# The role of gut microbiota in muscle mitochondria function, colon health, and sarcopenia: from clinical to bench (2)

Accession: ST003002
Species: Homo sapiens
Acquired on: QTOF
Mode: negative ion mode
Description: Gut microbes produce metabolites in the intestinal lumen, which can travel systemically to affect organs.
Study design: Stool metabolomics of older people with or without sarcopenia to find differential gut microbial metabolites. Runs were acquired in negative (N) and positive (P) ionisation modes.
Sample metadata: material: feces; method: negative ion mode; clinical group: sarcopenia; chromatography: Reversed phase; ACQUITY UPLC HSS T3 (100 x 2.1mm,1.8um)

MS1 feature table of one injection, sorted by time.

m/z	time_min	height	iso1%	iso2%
103.977	0.17	2.8e2	-	-
103.977	0.30	3.2e2	-	-
327.919	0.40	2.4e2	-	-
605.885	0.45	3.0e2	-	-
103.977	0.51	3.0e2	-	-
628.871	0.54	3.7e2	-	-
327.920	0.58	2.4e2	-	-
303.023	0.68	1.1e3	-	-
207.968	0.68	9.3e2	-	-
337.001	0.68	4.4e2	-	-
687.021	0.69	1.1e3	-	-
450.009	0.69	7.6e2	-	-
383.980	0.69	6.7e2	-	-
441.013	0.69	6.3e2	-	-
287.110	0.69	5.9e2	-	-
159.034	0.69	5.2e2	-	-
369.111	0.69	3.3e2	-	-
247.982	0.69	2.8e2	-	-
418.973	0.70	1.0e3	-	-
627.013	0.70	9.0e2	-	-
620.993	0.70	8.5e2	-	-
485.001	0.70	8.1e2	-	-
500.975	0.70	7.0e2	-	-
469.027	0.70	5.4e2	-	-
622.992	0.70	3.9e2	-	-
342.957	0.71	9.8e2	-	-
396.979	0.71	7.9e2	-	-
158.037	0.71	6.2e2	-	-
522.936	0.71	5.2e2	-	-
402.965	0.71	3.8e2	-	-
179.953	0.71	9.2e2	-	-
380.924	0.71	8.6e2	-	-
314.897	0.71	8.3e2	-	-
396.898	0.71	7.2e2	-	-
227.101	0.72	1.1e3	-	-
101.002	0.72	7.1e2	-	-
97.960	0.72	5.6e2	-	-
238.981	0.73	7.1e2	-	-
351.056	0.73	5.9e2	-	-
104.036	0.73	5.1e2	-	-
275.038	0.73	3.9e2	-	-
161.093	0.73	3.2e2	-	-
195.050	0.74	1.1e3	-	-
115.004	0.74	6.5e2	-	-
134.046	0.74	4.2e2	-	-
80.965	0.75	7.2e2	-	-
252.997	0.75	2.9e2	-	-
119.948	0.76	9.9e2	-	-
167.013	0.76	5.3e2	-	-
228.037	0.76	9.4e2	-	-
118.970	0.76	6.3e2	-	-
214.020	0.76	4.4e2	-	-
205.041	0.76	4.3e2	-	-
168.028	0.77	1.1e3	-	-
523.016	0.77	8.4e2	-	-
236.992	0.77	8.3e2	-	-
170.044	0.77	7.9e2	-	-
298.930	0.77	7.4e2	-	-
206.010	0.77	6.9e2	-	-
358.939	0.77	6.4e2	-	-
241.081	0.77	5.2e2	-	-
250.030	0.77	3.7e2	-	-
184.002	0.77	3.0e2	-	-
545.010	0.78	9.5e2	-	-
480.980	0.78	9.1e2	-	-
301.000	0.78	6.1e2	-	-
314.904	0.78	3.6e2	-	-
336.970	0.79	8.7e2	-	-
187.009	0.79	5.2e2	-	-
127.001	0.79	4.3e2	-	-
223.138	0.80	7.9e2	-	-
214.069	0.80	6.3e2	-	-
184.059	0.80	6.0e2	-	-
244.067	0.80	4.9e2	-	-
227.102	0.80	4.8e2	-	-
216.048	0.80	3.6e2	-	-
317.144	0.80	2.9e2	-	-
345.250	0.81	6.7e2	-	-
196.059	0.81	5.8e2	-	-
981.015	0.81	3.3e2	-	-
244.166	0.81	1.0e3	-	-
131.082	0.81	9.2e2	-	-
131.035	0.81	9.0e2	-	-
181.072	0.81	7.9e2	-	-
143.036	0.81	7.7e2	-	-
341.108	0.81	6.3e2	-	-
190.072	0.81	5.6e2	-	-
83.014	0.81	4.9e2	-	-
280.103	0.81	4.3e2	-	-
146.083	0.82	1.1e3	-	-
145.062	0.82	1.0e3	-	-
217.119	0.82	9.9e2	-	-
187.108	0.82	9.9e2	-	-
187.073	0.82	7.2e2	-	-
237.061	0.82	6.9e2	-	-
122.025	0.82	6.8e2	-	-
154.062	0.82	6.7e2	-	-
201.088	0.82	6.0e2	-	-
158.082	0.82	5.8e2	-	-
299.136	0.82	4.5e2	-	-
95.015	0.82	3.7e2	-	-
262.092	0.83	1.0e3	-	-
103.040	0.83	1.0e3	-	-
73.030	0.83	9.7e2	-	-
501.193	0.83	9.3e2	-	-
288.120	0.83	8.5e2	-	-
281.124	0.83	8.1e2	-	-
117.020	0.83	6.7e2	-	-
193.071	0.83	5.7e2	-	-
414.125	0.83	5.4e2	-	-
251.077	0.83	5.1e2	-	-
231.098	0.83	5.1e2	-	-
258.059	0.83	4.9e2	-	-
196.029	0.83	4.4e2	-	-
170.094	0.83	4.4e2	-	-
373.136	0.83	4.3e2	-	-
185.048	0.83	4.1e2	-	-
305.135	0.83	3.0e2	-	-
128.072	0.84	1.1e3	-	-
256.093	0.84	1.1e3	-	-
176.056	0.84	1.1e3	-	-
216.088	0.84	1.1e3	-	-
248.041	0.84	9.5e2	-	-
245.114	0.84	8.6e2	-	-
217.082	0.84	7.6e2	-	-
207.051	0.84	6.4e2	-	-
228.099	0.84	6.3e2	-	-
195.050	0.84	6.0e2	-	-
430.155	0.84	5.9e2	-	-
177.077	0.84	5.8e2	-	-
230.067	0.84	5.6e2	-	-
351.056	0.84	5.4e2	-	-
299.098	0.84	5.3e2	-	-
559.199	0.84	5.0e2	-	-
258.108	0.84	4.8e2	-	-
217.032	0.84	4.5e2	-	-
105.019	0.84	4.2e2	-	-
383.119	0.84	3.3e2	-	-
242.077	0.85	1.1e3	-	-
215.056	0.85	1.1e3	-	-
173.055	0.85	1.0e3	-	-
359.075	0.85	9.0e2	-	-
252.073	0.85	8.7e2	-	-
529.224	0.85	8.6e2	-	-
129.020	0.85	8.5e2	-	-
513.192	0.85	8.2e2	-	-
275.088	0.85	8.1e2	-	-
456.172	0.85	7.8e2	-	-
356.031	0.85	7.6e2	-	-
216.052	0.85	7.2e2	-	-
159.031	0.85	6.4e2	-	-
157.014	0.85	6.3e2	-	-
286.103	0.85	6.3e2	-	-
272.085	0.85	6.3e2	-	-
339.094	0.85	5.7e2	-	-
399.151	0.85	5.6e2	-	-
219.051	0.85	5.4e2	-	-
284.124	0.85	5.3e2	-	-
233.066	0.85	5.2e2	-	-
169.062	0.85	5.1e2	-	-
300.119	0.85	4.7e2	-	-
218.067	0.85	4.4e2	-	-
316.115	0.85	4.1e2	-	-
377.085	0.85	4.0e2	-	-
240.058	0.85	3.0e2	-	-
162.055	0.85	2.8e2	-	-
243.062	0.86	8.9e2	-	-
139.006	0.86	5.5e2	-	-
152.002	0.86	4.7e2	-	-
270.073	0.86	3.9e2	-	-
955.968	0.86	3.8e2	-	-
279.037	0.86	8.2e2	-	-
386.093	0.86	7.5e2	-	-
144.066	0.86	6.2e2	-	-
260.960	0.88	4.0e2	-	-
359.014	0.89	1.2e3	-	-
157.035	0.89	1.0e3	-	-
178.977	0.89	1.0e3	-	-
179.956	0.89	5.3e2	-	-
238.981	0.89	5.2e2	-	-
267.943	0.89	4.5e2	-	-
181.995	0.89	3.1e2	-	-
206.975	0.90	1.0e3	-	-
173.013	0.90	9.6e2	-	-
291.988	0.90	7.8e2	-	-
348.986	0.90	7.5e2	-	-
336.946	0.90	5.5e2	-	-
119.947	0.90	5.4e2	-	-
331.969	0.90	4.9e2	-	-
192.958	0.90	4.7e2	-	-
276.934	0.90	4.5e2	-	-
219.978	0.91	9.4e2	-	-
130.943	0.91	5.2e2	-	-
165.913	0.91	5.0e2	-	-
254.957	0.91	4.3e2	-	-
134.961	0.91	3.4e2	-	-
236.948	0.91	3.4e2	-	-
180.067	0.91	3.0e2	-	-
221.025	0.91	2.8e2	-	-
243.899	0.91	2.9e2	-	-
194.929	0.92	9.8e2	-	-
225.933	0.93	4.2e2	-	-
122.025	0.94	6.9e2	-	-
209.949	0.94	5.3e2	-	-
127.870	0.94	3.7e2	-	-
82.954	0.94	3.1e2	-	-
112.052	0.95	9.4e2	-	-
125.874	0.95	5.4e2	-	-
78.035	0.95	4.6e2	-	-
132.031	0.95	2.9e2	-	-
172.062	0.96	3.6e2	-	-
116.055	0.96	8.4e2	-	-
260.078	0.96	3.8e2	-	-
130.087	0.97	5.5e2	-	-
117.019	0.97	3.0e2	-	-
393.892	0.97	2.7e2	-	-
216.914	0.98	6.4e2	-	-
152.083	1.00	6.4e2	-	-
269.918	1.00	4.8e2	-	-
177.029	1.00	3.7e2	-	-
147.030	1.01	3.6e2	-	-
981.017	1.01	3.6e2	-	-
294.975	1.02	4.9e2	-	-
514.891	1.03	2.9e2	-	-
184.072	1.06	8.7e2	-	-
140.083	1.08	5.6e2	-	-
259.816	1.08	5.2e2	-	-
384.934	1.08	4.0e2	-	-
122.894	1.08	3.2e2	-	-
177.845	1.09	6.3e2	-	-
179.841	1.09	4.2e2	-	-
178.834	1.10	1.0e3	-	-
176.837	1.10	8.6e2	-	-
193.035	1.11	4.2e2	-	-
187.108	1.11	3.6e2	-	-
92.026	1.12	1.1e3	-	-
228.099	1.12	9.8e2	-	-
128.036	1.12	9.2e2	-	-
133.051	1.12	9.1e2	-	-
97.960	1.12	8.7e2	-	-
252.073	1.12	7.8e2	-	-
454.114	1.12	7.5e2	-	-
82.954	1.12	7.0e2	-	-
357.133	1.12	6.9e2	-	-
245.114	1.12	6.3e2	-	-
246.109	1.12	6.1e2	-	-
148.043	1.12	5.0e2	-	-
256.093	1.12	5.0e2	-	-
501.194	1.12	4.8e2	-	-
174.041	1.12	4.3e2	-	-
177.030	1.12	3.7e2	-	-
81.954	1.12	3.4e2	-	-
513.192	1.13	7.2e2	-	-
144.066	1.13	7.2e2	-	-
456.172	1.13	6.7e2	-	-
529.225	1.13	6.2e2	-	-
254.077	1.13	5.9e2	-	-
130.052	1.13	5.9e2	-	-
134.047	1.13	5.7e2	-	-
300.119	1.13	3.1e2	-	-
88.989	1.14	4.7e2	-	-
279.994	1.14	4.3e2	-	-
174.077	1.14	3.1e2	-	-
231.134	1.14	2.8e2	-	-
248.023	1.15	1.1e3	-	-
341.034	1.15	5.6e2	-	-
200.056	1.15	7.0e2	-	-
161.046	1.17	1.1e3	-	-
287.996	1.17	3.6e2	-	-
69.035	1.19	3.5e2	-	-
294.974	1.20	9.0e2	-	-
299.889	1.20	8.1e2	-	-
263.913	1.20	5.7e2	-	-
337.863	1.20	5.5e2	-	-
186.077	1.20	4.5e2	-	-
157.968	1.20	3.9e2	-	-
335.866	1.20	6.1e2	-	-
301.887	1.20	5.0e2	-	-
173.046	1.21	3.7e2	-	-
159.066	1.22	2.8e2	-	-
483.183	1.22	2.7e2	-	-
59.015	1.23	2.4e2	-	-
265.078	1.24	4.8e2	-	-
221.987	1.24	4.3e2	-	-
127.871	1.25	1.1e3	-	-
240.994	1.25	1.0e3	-	-
285.880	1.25	9.1e2	-	-
99.009	1.25	8.4e2	-	-
296.007	1.25	6.0e2	-	-
249.903	1.25	5.6e2	-	-
120.038	1.25	5.5e2	-	-
206.021	1.25	5.0e2	-	-
175.972	1.25	4.0e2	-	-
256.961	1.25	3.7e2	-	-
247.843	1.25	3.4e2	-	-
119.035	1.25	3.1e2	-	-
251.987	1.25	2.6e2	-	-
243.881	1.25	6.0e2	-	-
94.030	1.25	4.7e2	-	-
238.072	1.25	3.4e2	-	-
241.884	1.26	1.1e3	-	-
277.860	1.26	8.8e2	-	-
279.857	1.26	8.8e2	-	-
271.924	1.26	5.2e2	-	-
210.940	1.26	3.2e2	-	-
341.135	1.28	7.6e2	-	-
254.070	1.28	7.3e2	-	-
391.937	1.29	3.7e2	-	-
222.041	1.29	3.5e2	-	-
330.069	1.30	6.4e2	-	-
303.050	1.30	6.2e2	-	-
214.018	1.30	5.8e2	-	-
225.062	1.30	5.6e2	-	-
365.046	1.30	5.0e2	-	-
135.031	1.30	9.8e2	-	-
282.084	1.32	9.3e2	-	-
392.119	1.33	5.1e2	-	-
147.067	1.34	1.0e3	-	-
173.046	1.34	2.7e2	-	-
130.944	1.38	3.9e2	-	-
227.904	1.40	6.2e2	-	-
371.083	1.40	4.2e2	-	-
181.839	1.40	3.6e2	-	-
193.816	1.40	4.3e2	-	-
245.867	1.40	2.8e2	-	-
458.188	1.41	4.4e2	-	-
247.842	1.42	3.5e2	-	-
223.847	1.43	9.0e2	-	-
955.967	1.43	2.5e2	-	-
114.056	1.44	3.2e2	-	-
144.066	1.45	3.4e2	-	-
157.863	1.45	2.9e2	-	-
202.072	1.45	6.7e2	-	-
159.066	1.45	3.8e2	-	-
124.891	1.45	3.2e2	-	-
245.868	1.45	2.8e2	-	-
129.056	1.46	3.8e2	-	-
495.169	1.48	5.9e2	-	-
245.896	1.48	3.6e2	-	-
259.022	1.49	3.6e2	-	-
468.149	1.49	2.9e2	-	-
158.847	1.50	5.4e2	-	-
180.831	1.50	3.3e2	-	-
214.879	1.52	2.7e2	-	-
210.901	1.53	5.1e2	-	-
119.947	1.53	2.8e2	-	-
255.858	1.54	6.9e2	-	-
277.904	1.54	6.7e2	-	-
309.912	1.54	3.3e2	-	-
299.952	1.54	3.1e2	-	-
263.976	1.55	7.5e2	-	-
307.916	1.55	4.5e2	-	-
138.056	1.55	2.9e2	-	-
211.072	1.55	1.1e3	-	-
275.907	1.55	8.7e2	-	-
202.860	1.55	6.8e2	-	-
331.961	1.55	6.1e2	-	-
182.897	1.55	5.1e2	-	-
182.046	1.55	4.7e2	-	-
241.928	1.55	4.3e2	-	-
239.931	1.56	1.1e3	-	-
200.863	1.56	9.0e2	-	-
283.068	1.56	4.9e2	-	-
151.887	1.57	4.0e2	-	-
208.062	1.58	4.0e2	-	-
188.093	1.59	4.2e2	-	-
197.032	1.60	4.8e2	-	-
198.907	1.60	3.4e2	-	-
195.906	1.60	3.1e2	-	-
110.985	1.60	2.7e2	-	-
195.933	1.62	4.3e2	-	-
141.017	1.64	4.7e2	-	-
216.909	1.64	3.8e2	-	-
167.882	1.64	3.8e2	-	-
149.918	1.64	3.1e2	-	-
184.885	1.66	4.8e2	-	-
245.867	1.66	3.4e2	-	-
103.920	1.67	1.1e3	-	-
179.841	1.67	8.3e2	-	-
226.072	1.67	4.3e2	-	-
167.909	1.67	2.8e2	-	-
245.895	1.68	4.2e2	-	-
232.974	1.68	3.2e2	-	-
981.016	1.69	3.5e2	-	-
181.839	1.69	3.5e2	-	-
387.139	1.69	2.9e2	-	-
178.834	1.70	9.9e2	-	-
134.047	1.70	5.2e2	-	-
186.857	1.70	4.6e2	-	-
176.837	1.71	1.1e3	-	-
224.827	1.71	6.5e2	-	-
291.877	1.71	6.4e2	-	-
214.879	1.71	4.4e2	-	-
302.065	1.71	3.4e2	-	-
295.870	1.71	3.0e2	-	-
293.873	1.72	7.9e2	-	-
113.025	1.72	5.7e2	-	-
250.983	1.72	4.2e2	-	-
201.124	1.72	3.4e2	-	-
189.858	1.72	3.4e2	-	-
